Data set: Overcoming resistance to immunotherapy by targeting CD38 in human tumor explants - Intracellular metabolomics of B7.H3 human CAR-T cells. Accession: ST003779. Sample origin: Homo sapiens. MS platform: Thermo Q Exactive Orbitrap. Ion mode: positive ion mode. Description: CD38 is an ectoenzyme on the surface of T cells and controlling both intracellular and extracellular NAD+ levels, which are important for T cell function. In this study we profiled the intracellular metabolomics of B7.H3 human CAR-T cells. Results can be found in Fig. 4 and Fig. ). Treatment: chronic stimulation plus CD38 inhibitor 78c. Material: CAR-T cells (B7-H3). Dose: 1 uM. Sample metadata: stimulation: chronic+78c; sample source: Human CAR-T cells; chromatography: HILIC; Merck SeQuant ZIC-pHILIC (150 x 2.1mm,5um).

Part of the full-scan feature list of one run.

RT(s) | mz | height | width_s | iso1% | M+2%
441 | 116.071 | 2.5e8 | 8 | 6 | -
441 | 122.085 | 2.4e8 | 8 | 0 | -
441 | 83.061 | 3.3e6 | 21 | - | -
442 | 121.081 | 7.9e6 | 9 | - | -
443 | 75.076 | 8.3e6 | 14 | - | -
445 | 116.071 | 2.3e8 | 6 | 0 | -
445 | 122.085 | 2.2e8 | 6 | 0 | -
446 | 257.077 | 5.7e6 | 16 | 11 | -
446 | 88.076 | 5.5e6 | 12 | 5 | -
447 | 241.155 | 2.3e6 | 17 | 13 | -
452 | 247.093 | 2.7e7 | 14 | 10 | 1
452 | 263.076 | 1.9e7 | 21 | 11 | 2
452 | 120.066 | 6.7e6 | 49 | - | -
452 | 245.066 | 5.8e6 | 21 | 10 | -
452 | 229.082 | 2.8e6 | 34 | 11 | -
453 | 256.093 | 7.9e7 | 15 | 11 | -
453 | 212.103 | 6.9e6 | 14 | 10 | -
453 | 88.076 | 4.1e6 | 15 | - | -
454 | 122.082 | 1.1e7 | 13 | 6 | -
456 | 182.082 | 2.1e7 | 14 | 10 | -
456 | 136.076 | 5.8e6 | 14 | 9 | -
457 | 192.109 | 5.3e7 | 13 | - | -
457 | 145.100 | 1.3e7 | 13 | - | -
457 | 174.085 | 1.1e7 | 14 | - | -
457 | 165.055 | 5.5e6 | 14 | 10 | -
457 | 130.068 | 4.1e6 | 13 | - | -
457 | 191.106 | 3.5e6 | 13 | - | -
457 | 127.076 | 2.3e6 | 9 | - | -
457 | 156.075 | 2.2e6 | 15 | - | -
457 | 123.044 | 2.2e6 | 14 | 9 | -
459 | 170.093 | 3.9e6 | 19 | 9 | 6
459 | 187.072 | 3.1e6 | 22 | - | -
460 | 217.082 | 9.4e6 | 24 | 9 | -
462 | 189.087 | 1.0e7 | 13 | 8 | -
462 | 171.077 | 5.1e6 | 13 | 8 | -
462 | 83.061 | 2.9e6 | 8 | - | -
464 | 202.119 | 3.5e6 | 19 | - | -
466 | 114.092 | 2.7e6 | 8 | - | -
471 | 162.113 | 2.4e8 | 9 | 8 | 1
473 | 104.071 | 6.4e6 | 26 | - | -
473 | 160.134 | 5.5e6 | 13 | 10 | 5
474 | 236.015 | 2.4e6 | 34 | 9 | -
475 | 146.118 | 2.5e7 | 13 | 8 | -
475 | 83.061 | 3.1e6 | 74 | - | -
477 | 144.102 | 4.1e6 | 13 | 7 | -
477 | 89.035 | 3.0e6 | 12 | - | -
481 | 274.104 | 3.0e7 | 23 | 11 | 2
481 | 230.114 | 4.9e6 | 23 | 11 | 3
483 | 156.030 | 2.6e6 | 13 | 6 | -
483 | 166.054 | 2.3e6 | 6 | - | -
485 | 104.071 | 7.4e6 | 38 | - | -
485 | 175.108 | 5.0e6 | 16 | 7 | -
485 | 155.046 | 3.9e6 | 13 | 6 | -
485 | 195.038 | 2.9e6 | 12 | 7 | -
486 | 275.088 | 5.5e6 | 65 | - | -
488 | 219.098 | 7.0e6 | 13 | 9 | -
488 | 234.077 | 3.7e6 | 59 | - | -
490 | 249.109 | 3.0e6 | 21 | 9 | -
490 | 198.089 | 2.7e6 | 10 | 7 | -
491 | 168.077 | 3.0e6 | 13 | 7 | -
492 | 166.054 | 1.9e7 | 6 | - | -
493 | 232.082 | 2.3e6 | 15 | 9 | -
496 | 172.067 | 3.0e7 | 12 | - | -
496 | 154.044 | 2.9e6 | 12 | - | -
500 | 106.087 | 3.0e6 | 15 | 4 | -
502 | 167.046 | 3.3e6 | 10 | - | -
503 | 203.067 | 2.0e7 | 10 | 8 | 8
503 | 187.072 | 1.0e7 | 9 | 7 | -
503 | 185.056 | 7.5e6 | 10 | 9 | -
503 | 137.035 | 2.4e6 | 10 | 7 | -
504 | 165.087 | 6.3e6 | 6 | - | -
504 | 180.087 | 5.2e6 | 10 | 6 | -
505 | 214.071 | 1.3e7 | 10 | 10 | -
505 | 247.058 | 3.4e6 | 10 | 6 | -
507 | 277.103 | 2.1e7 | 15 | 11 | 1
507 | 217.082 | 1.4e7 | 9 | 8 | -
507 | 132.102 | 1.2e7 | 59 | 7 | -
507 | 258.110 | 7.8e6 | 10 | 8 | -
507 | 250.092 | 2.5e6 | 58 | - | -
507 | 229.082 | 2.4e6 | 12 | 12 | -
508 | 174.088 | 7.5e6 | 12 | 7 | 17
508 | 155.045 | 6.9e6 | 9 | 8 | -
508 | 114.092 | 4.1e6 | 46 | 7 | -
510 | 212.096 | 8.6e7 | 14 | 7 | 5
510 | 244.082 | 3.6e7 | 9 | 11 | 1
510 | 275.088 | 4.0e6 | 12 | 13 | -
510 | 298.094 | 2.6e6 | 7 | 8 | -
510 | 143.045 | 2.5e6 | 7 | - | -
511 | 239.139 | 4.2e6 | 17 | 14 | -
512 | 165.087 | 2.2e7 | 12 | 5 | -
513 | 258.045 | 4.1e6 | 7 | - | -
517 | 202.035 | 7.4e6 | 12 | 9 | -
517 | 319.078 | 4.7e6 | 14 | 12 | 3
518 | 192.051 | 1.4e7 | 18 | 7 | 1
520 | 219.098 | 5.0e6 | 15 | 9 | -
520 | 302.071 | 2.6e6 | 12 | - | -
526 | 713.068 | 2.2e7 | 17 | 8 | 81
526 | 717.062 | 9.9e6 | 17 | 7 | 41
526 | 499.058 | 6.2e6 | 16 | - | -
526 | 338.051 | 6.0e6 | 18 | - | -
